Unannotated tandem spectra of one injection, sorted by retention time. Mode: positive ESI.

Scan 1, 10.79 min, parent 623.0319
mz,intensity
322.210,209
393.971,366
413.977,235
415.973,204
455.989,279
475.995,281
477.990,400
540.006,694
558.018,260
623.032,999

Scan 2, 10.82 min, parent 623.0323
mz,intensity
106.026,378
249.158,344
322.210,999
323.212,325
324.224,339
393.970,351
477.989,375
540.006,696
558.017,271
623.032,907

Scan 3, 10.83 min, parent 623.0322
mz,intensity
106.026,403
249.157,443
322.211,999
323.212,266
324.223,369
393.971,383
475.994,254
477.990,407
540.006,658
623.033,795

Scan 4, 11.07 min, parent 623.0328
mz,intensity
207.159,310
251.173,361
281.099,262
322.210,218
324.226,999
393.970,255
475.994,208
477.991,329
540.006,500
623.031,734

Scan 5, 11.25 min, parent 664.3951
mz,intensity
149.997,411
234.092,473
246.091,448
248.107,388
291.114,284
302.154,999
304.154,350
333.160,677
604.397,499
634.397,314

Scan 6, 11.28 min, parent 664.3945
mz,intensity
149.997,334
234.091,419
246.091,422
248.106,346
302.154,999
304.153,331
333.160,666
604.396,512
606.397,288
634.393,300

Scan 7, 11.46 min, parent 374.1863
mz,intensity
91.956,93
149.997,999
151.996,227
159.993,429
161.993,156
173.013,175
234.091,362
236.090,103
246.092,251
288.140,150

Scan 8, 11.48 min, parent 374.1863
mz,intensity
91.955,133
149.997,999
151.996,220
159.993,483
161.994,152
173.014,213
234.092,365
246.091,329
264.101,101
288.138,163

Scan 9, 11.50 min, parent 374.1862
mz,intensity
149.997,999
151.996,258
159.993,492
161.993,180
173.013,281
234.091,441
236.089,135
246.091,421
252.102,119
288.138,210

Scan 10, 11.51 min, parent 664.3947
mz,intensity
149.997,391
234.091,516
246.091,511
248.106,447
302.154,999
304.153,377
333.160,824
335.160,308
604.398,568
634.396,362

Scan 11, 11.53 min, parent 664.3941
mz,intensity
149.997,351
234.091,462
246.091,476
248.106,386
291.113,290
302.153,999
304.153,356
333.159,771
604.397,444
634.396,288

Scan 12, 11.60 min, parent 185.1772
mz,intensity
72.081,77
86.060,49
100.076,237
128.107,73
142.123,999
143.125,130
156.138,74

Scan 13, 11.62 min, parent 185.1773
mz,intensity
72.080,80
86.060,42
100.075,343
128.106,116
142.122,999
143.125,145
156.137,81

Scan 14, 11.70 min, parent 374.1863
mz,intensity
91.955,97
149.997,999
151.996,222
159.993,427
161.994,163
173.013,222
234.092,409
246.091,376
264.102,116
288.138,178

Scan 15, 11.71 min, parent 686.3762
mz,intensity
129.932,512
171.979,315
206.152,329
256.074,260
270.088,230
286.083,165
355.142,264
356.149,363
357.144,162
686.374,999

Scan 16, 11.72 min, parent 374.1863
mz,intensity
91.956,104
149.997,999
151.996,260
159.993,496
161.993,199
173.014,205
234.091,360
246.092,351
264.101,98
288.139,217

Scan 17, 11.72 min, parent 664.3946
mz,intensity
149.997,349
234.091,499
246.091,502
248.106,431
302.154,999
304.153,390
333.160,834
335.160,313
604.398,548
634.396,329

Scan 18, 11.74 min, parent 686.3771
mz,intensity
129.932,496
171.979,341
206.151,417
256.073,321
270.088,265
286.084,229
355.142,233
356.149,420
357.148,193
686.375,999

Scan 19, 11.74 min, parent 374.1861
mz,intensity
91.955,120
149.997,999
151.995,238
159.993,524
161.994,177
173.013,243
234.092,395
246.092,384
248.091,111
288.138,184

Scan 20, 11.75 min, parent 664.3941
mz,intensity
149.998,351
234.091,469
246.091,516
248.106,419
291.113,287
302.154,999
304.153,348
333.160,781
604.397,495
634.395,328

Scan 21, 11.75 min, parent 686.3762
mz,intensity
129.933,415
171.980,290
206.152,334
256.074,340
270.089,208
286.084,175
355.142,194
356.149,393
357.147,158
686.375,999

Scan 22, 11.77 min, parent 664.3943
mz,intensity
149.997,363
234.091,499
246.091,494
248.105,438
291.113,303
302.154,999
304.153,357
333.159,792
335.159,293
604.398,389

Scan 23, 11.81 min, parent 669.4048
mz,intensity
236.090,487
248.090,523
250.105,422
304.154,999
305.156,684
335.159,679
336.163,566
607.400,645
608.404,474
637.398,450

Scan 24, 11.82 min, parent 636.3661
mz,intensity
149.997,837
234.091,586
246.091,546
248.105,467
302.154,999
304.153,579
333.159,691
334.166,397
335.161,492
576.367,431

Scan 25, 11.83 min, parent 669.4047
mz,intensity
151.996,485
236.090,553
248.091,591
250.105,578
304.153,999
305.156,681
335.159,829
336.163,641
607.400,714
608.405,473

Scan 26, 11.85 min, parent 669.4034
mz,intensity
151.996,438
236.090,505
248.090,615
304.153,999
305.156,579
335.159,634
336.163,619
607.399,625
608.405,449
637.396,401

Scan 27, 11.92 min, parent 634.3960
mz,intensity
149.998,661
159.993,309
218.060,327
234.091,611
246.092,581
248.107,381
302.154,999
333.159,823
334.165,314
335.160,334

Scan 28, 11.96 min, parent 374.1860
mz,intensity
91.956,136
149.997,999
151.996,252
159.993,540
161.993,195
173.013,248
234.091,426
236.090,115
246.091,346
288.138,226

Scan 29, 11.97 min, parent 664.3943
mz,intensity
149.997,326
234.091,459
246.091,466
248.106,402
302.154,999
304.153,367
333.160,741
335.159,290
604.397,496
634.395,317

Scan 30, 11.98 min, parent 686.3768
mz,intensity
129.932,431
171.979,335
206.152,311
256.073,292
270.088,218
286.084,199
355.141,224
356.149,345
357.145,151
686.374,999

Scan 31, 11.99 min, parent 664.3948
mz,intensity
149.997,293
234.091,449
246.091,457
248.106,378
302.154,999
304.153,350
333.159,772
335.159,292
604.397,486
634.395,324

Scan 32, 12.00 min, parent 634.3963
mz,intensity
149.997,650
159.993,371
218.060,329
234.091,616
246.092,585
248.106,366
302.154,999
304.154,336
333.159,801
334.165,383

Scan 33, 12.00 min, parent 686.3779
mz,intensity
129.932,521
171.979,315
206.152,428
256.074,369
270.089,269
286.084,214
355.142,272
356.149,432
357.146,200
686.375,999

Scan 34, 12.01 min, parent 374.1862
mz,intensity
91.956,130
149.997,999
151.996,273
159.993,496
161.993,204
173.013,208
234.091,397
236.090,97
246.091,354
288.138,223

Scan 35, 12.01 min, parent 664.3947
mz,intensity
149.997,334
234.091,465
246.091,466
248.106,384
302.154,999
304.153,343
333.160,755
335.159,302
604.397,533
634.395,340

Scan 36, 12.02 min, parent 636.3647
mz,intensity
149.997,681
234.091,537
246.091,441
248.104,388
302.154,999
304.153,527
333.159,686
334.165,340
335.160,400
576.366,323

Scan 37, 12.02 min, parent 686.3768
mz,intensity
102.921,217
129.932,521
171.979,337
206.151,336
256.073,330
270.089,267
286.084,226
355.142,257
356.149,406
686.374,999

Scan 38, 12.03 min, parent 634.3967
mz,intensity
149.998,616
159.993,380
218.060,288
234.092,548
246.091,580
248.106,386
302.154,999
304.153,289
333.159,756
334.166,273

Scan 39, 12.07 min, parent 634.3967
mz,intensity
149.997,466
234.091,596
246.091,474
248.106,323
302.154,999
304.153,316
333.159,859
334.165,332
335.159,325
576.367,326

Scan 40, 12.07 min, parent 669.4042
mz,intensity
151.996,477
236.090,482
248.091,569
250.105,509
304.153,999
305.156,652
335.159,705
336.162,573
607.400,700
637.397,442

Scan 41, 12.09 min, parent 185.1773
mz,intensity
72.081,100
86.061,54
100.076,381
114.091,44
114.127,42
128.106,118
142.122,999
143.125,144
156.137,66

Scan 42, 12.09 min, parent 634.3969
mz,intensity
149.997,618
159.992,310
234.091,502
246.092,491
248.106,371
302.154,999
304.152,299
333.160,750
334.166,358
576.367,302

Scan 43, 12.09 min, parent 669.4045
mz,intensity
151.996,425
236.090,545
248.091,534
250.104,465
304.153,999
305.156,585
335.159,690
336.164,591
607.400,636
637.397,376

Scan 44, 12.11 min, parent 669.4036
mz,intensity
151.995,492
236.090,549
248.091,566
250.105,459
304.153,999
305.156,597
335.159,695
336.162,610
607.399,640
608.403,457

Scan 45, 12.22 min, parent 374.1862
mz,intensity
91.956,106
149.997,999
151.996,249
159.993,562
161.993,208
173.014,248
234.091,414
236.090,110
246.091,363
288.138,205

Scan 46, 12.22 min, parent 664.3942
mz,intensity
149.997,286
234.091,427
246.091,467
248.106,390
302.154,999
304.153,377
333.159,774
335.159,297
604.398,532
634.396,330

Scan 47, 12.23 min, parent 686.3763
mz,intensity
129.932,536
171.980,358
206.151,405
256.074,364
270.088,294
286.084,200
355.141,269
356.149,436
357.147,197
686.376,999

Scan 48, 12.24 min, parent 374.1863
mz,intensity
91.955,129
149.997,999
151.996,237
159.993,530
161.993,205
173.013,205
234.091,389
236.090,113
246.091,352
288.138,205

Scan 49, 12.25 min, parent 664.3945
mz,intensity
149.997,331
234.091,461
246.091,477
248.106,395
302.154,999
304.153,369
333.160,798
335.159,307
604.397,508
634.396,342

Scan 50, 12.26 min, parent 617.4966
mz,intensity
73.052,177
86.060,179
142.123,251
185.178,631
255.243,155
269.259,160
272.245,959
273.249,150
286.261,999
287.263,202

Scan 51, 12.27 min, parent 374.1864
mz,intensity
149.997,999
151.996,233
159.993,476
161.994,169
173.013,208
234.091,381
246.091,348
264.102,127
288.138,178
315.149,121

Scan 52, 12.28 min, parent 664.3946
mz,intensity
149.997,424
234.092,500
246.091,480
248.106,415
302.154,999
304.153,379
333.160,710
335.160,306
604.398,478
634.395,316

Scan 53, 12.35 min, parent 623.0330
mz,intensity
207.160,259
251.173,323
324.226,999
393.972,259
455.988,201
475.994,232
477.990,249
540.007,493
558.016,198
623.031,680

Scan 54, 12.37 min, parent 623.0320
mz,intensity
251.174,458
324.226,999
393.971,388
413.978,294
455.988,305
475.992,288
477.988,410
540.006,819
558.017,284
623.033,971

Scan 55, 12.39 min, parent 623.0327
mz,intensity
251.174,315
324.226,825
393.970,349
413.978,209
455.989,228
475.994,294
477.988,397
540.005,636
558.017,242
623.030,999

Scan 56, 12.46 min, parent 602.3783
mz,intensity
95.034,83
185.177,148
207.160,129
251.174,150
255.244,80
272.246,434
301.141,999
302.144,169
324.226,435
325.230,102

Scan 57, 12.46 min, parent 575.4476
mz,intensity
157.147,98
185.177,80
223.141,93
244.215,265
272.246,254
296.195,300
297.196,67
297.239,58
301.141,999
302.145,135

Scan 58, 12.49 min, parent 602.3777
mz,intensity
95.034,83
185.178,54
207.159,88
239.149,61
251.173,167
272.246,194
301.141,999
302.145,145
324.225,434
325.227,108

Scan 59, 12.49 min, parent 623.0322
mz,intensity
331.953,229
351.960,180
393.970,367
413.978,228
455.988,239
475.994,286
477.989,342
540.006,658
558.018,257
623.031,999

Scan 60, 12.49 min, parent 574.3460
mz,intensity
149.023,999
205.086,368
223.142,75
244.214,101
272.245,97
279.159,389
296.194,242
301.141,653
437.208,185
437.709,97

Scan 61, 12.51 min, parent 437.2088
mz,intensity
195.013,245
204.018,143
204.980,142
261.043,221
279.054,246
279.106,205
297.065,329
298.133,156
307.138,660
437.208,999

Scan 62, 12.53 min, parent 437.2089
mz,intensity
149.023,176
195.012,311
204.018,194
261.043,269
279.054,300
279.106,227
297.065,428
298.133,216
307.139,728
437.209,999

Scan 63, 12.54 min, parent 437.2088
mz,intensity
195.013,288
204.018,246
204.981,195
222.992,194
261.044,287
279.055,352
279.107,191
297.065,461
307.138,648
437.208,999

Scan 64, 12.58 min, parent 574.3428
mz,intensity
149.023,999
150.027,74
205.086,360
279.159,388
280.164,82
296.195,157
301.141,503
302.145,74
437.209,170
437.710,75

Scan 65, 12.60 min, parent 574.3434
mz,intensity
149.023,999
150.027,89
205.086,348
223.142,79
244.215,114
272.246,93
279.159,344
296.195,212
301.141,614
437.209,105

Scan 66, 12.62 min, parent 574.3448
mz,intensity
149.023,977
150.026,85
205.086,310
223.142,140
244.215,189
272.246,161
279.159,325
296.194,378
301.141,999
302.145,165

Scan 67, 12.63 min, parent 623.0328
mz,intensity
331.954,247
393.971,473
413.977,228
415.974,254
455.988,256
475.994,334
477.989,443
540.007,850
558.019,347
623.032,999

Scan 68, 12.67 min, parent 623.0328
mz,intensity
324.226,178
331.953,217
393.971,324
413.978,256
455.989,289
475.993,225
477.990,339
540.006,701
558.017,260
623.032,999

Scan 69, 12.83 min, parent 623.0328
mz,intensity
324.226,295
331.953,197
393.971,382
415.972,203
455.987,269
475.995,220
477.990,362
540.006,678
558.017,264
623.031,999

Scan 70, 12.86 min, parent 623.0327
mz,intensity
324.225,367
331.953,293
393.970,410
413.977,255
455.989,274
475.994,318
477.990,407
540.006,781
558.017,286
623.031,999

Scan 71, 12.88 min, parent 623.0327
mz,intensity
324.227,338
331.953,299
393.970,366
413.977,271
455.988,299
475.995,338
477.990,520
540.005,789
558.016,319
623.031,999

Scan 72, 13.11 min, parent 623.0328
mz,intensity
321.240,336
324.227,504
393.971,448
413.977,299
455.988,300
475.994,301
477.989,448
540.007,796
558.017,355
623.031,999

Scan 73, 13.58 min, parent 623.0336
mz,intensity
324.226,294
331.954,222
393.971,418
413.977,260
455.986,314
475.993,303
477.990,432
540.007,766
558.017,318
623.032,999

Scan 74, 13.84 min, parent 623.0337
mz,intensity
324.226,271
331.955,213
393.972,301
415.972,190
455.989,250
475.993,255
477.991,405
540.007,719
558.018,271
623.032,999

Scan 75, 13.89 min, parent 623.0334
mz,intensity
324.226,350
331.956,260
393.971,458
413.977,313
455.986,298
475.994,403
477.990,483
540.006,940
558.018,345
623.030,999

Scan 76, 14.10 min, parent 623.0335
mz,intensity
324.226,292
331.953,274
393.971,430
413.977,241
455.988,276
475.995,316
477.988,397
540.007,758
558.017,267
623.033,999

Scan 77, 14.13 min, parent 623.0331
mz,intensity
289.943,261
324.226,309
331.954,269
393.971,484
413.977,306
455.988,314
475.994,382
477.989,446
540.006,806
623.031,999

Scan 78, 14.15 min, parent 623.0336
mz,intensity
324.226,337
331.954,261
393.970,391
413.976,238
455.986,278
475.994,279
477.989,388
540.007,889
558.015,263
623.030,999

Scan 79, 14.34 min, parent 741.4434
mz,intensity
212.202,123
283.123,51
338.162,266
356.174,893
357.178,158
395.185,63
741.442,999

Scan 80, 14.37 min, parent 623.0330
mz,intensity
331.955,312
393.971,450
413.977,296
415.974,239
455.988,325
475.994,295
477.990,443
540.007,798
558.016,280
623.032,999

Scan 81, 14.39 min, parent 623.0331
mz,intensity
331.954,310
393.971,464
413.976,281
415.973,240
455.988,305
475.994,345
477.989,438
540.006,711
558.017,274
623.032,999

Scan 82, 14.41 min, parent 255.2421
mz,intensity
84.081,693
88.076,552
101.107,320
102.092,326
255.243,999

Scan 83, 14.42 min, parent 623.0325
mz,intensity
331.955,209
393.971,315
413.977,220
415.974,203
455.987,232
475.994,228
477.990,308
540.006,636
558.016,193
623.031,999

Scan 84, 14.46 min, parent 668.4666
mz,intensity
142.026,999
191.180,48
650.453,469
651.456,255
652.461,60
668.463,367

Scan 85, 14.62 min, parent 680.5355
mz,intensity
231.144,75
350.258,425
350.760,196
351.262,45
353.266,999
354.270,216
515.396,199
515.897,138
516.399,50

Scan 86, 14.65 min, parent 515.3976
mz,intensity
112.029,359
131.002,145
223.049,235
231.144,383
313.205,146
331.216,164
350.258,999
350.760,410
387.242,147
515.395,380

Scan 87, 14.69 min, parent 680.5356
mz,intensity
231.143,81
350.258,424
350.760,171
351.261,46
353.267,999
354.270,217
515.396,206
515.898,127
516.400,45

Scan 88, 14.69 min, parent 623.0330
mz,intensity
331.953,330
393.971,435
413.978,290
415.974,221
455.988,291
475.994,312
477.990,508
540.007,913
558.017,320
623.031,999

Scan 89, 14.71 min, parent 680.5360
mz,intensity
231.143,72
350.258,400
350.760,168
353.266,999
354.270,223
515.396,195
515.897,116
516.400,49

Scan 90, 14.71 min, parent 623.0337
mz,intensity
331.953,191
393.971,298
413.977,194
415.973,153
455.988,236
475.994,269
477.989,354
540.006,670
558.016,233
623.031,999

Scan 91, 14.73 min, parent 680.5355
mz,intensity
115.087,51
231.143,92
350.258,475
350.760,213
351.262,53
353.266,999
354.270,215
515.396,162
515.897,103

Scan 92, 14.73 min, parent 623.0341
mz,intensity
331.953,307
393.970,523
413.977,262
415.972,264
455.989,296
475.995,319
477.990,492
540.007,837
558.017,318
623.032,999

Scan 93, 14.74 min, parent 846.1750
mz,intensity
350.258,999
350.760,414
351.261,96
359.263,44
515.396,487
515.896,301
516.400,113

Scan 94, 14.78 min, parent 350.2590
mz,intensity
95.086,290
112.028,148
131.002,360
149.012,203
239.237,282
313.206,201
313.274,318
314.277,162
331.217,197
350.259,999

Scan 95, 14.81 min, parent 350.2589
mz,intensity
81.070,166
95.085,197
112.028,191
131.002,358
231.143,146
239.240,160
313.206,197
313.275,218
331.218,235
350.258,999

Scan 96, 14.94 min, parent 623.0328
mz,intensity
331.953,295
393.971,394
413.975,247
415.971,225
455.987,288
475.995,299
477.990,478
540.006,930
558.018,310
623.031,999

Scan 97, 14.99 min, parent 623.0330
mz,intensity
324.226,190
331.953,218
393.971,410
415.973,196
455.988,278
475.994,289
477.990,430
540.007,743
558.019,273
623.032,999

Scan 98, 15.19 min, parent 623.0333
mz,intensity
324.225,189
331.953,212
393.971,324
413.976,228
455.987,217
475.994,249
477.989,341
540.007,593
558.018,202
623.031,999

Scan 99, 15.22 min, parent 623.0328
mz,intensity
324.225,229
331.954,183
393.971,357
413.976,185
455.989,260
475.993,267
477.989,369
540.006,648
558.017,218
623.030,999

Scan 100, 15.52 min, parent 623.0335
mz,intensity
331.954,243
393.971,428
413.977,253
415.972,232
455.987,267
475.995,318
477.990,414
540.006,831
558.017,340
623.032,999

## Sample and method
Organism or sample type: Burkholderia cenocepacia
MS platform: impact II
Preparation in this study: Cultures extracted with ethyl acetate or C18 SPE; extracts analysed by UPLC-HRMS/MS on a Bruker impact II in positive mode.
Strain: K56-2
Method: positive mode, impact II
Genotype: wild type
Extract: ethyl acetate
Medium: M9 minimal medium
Dataset: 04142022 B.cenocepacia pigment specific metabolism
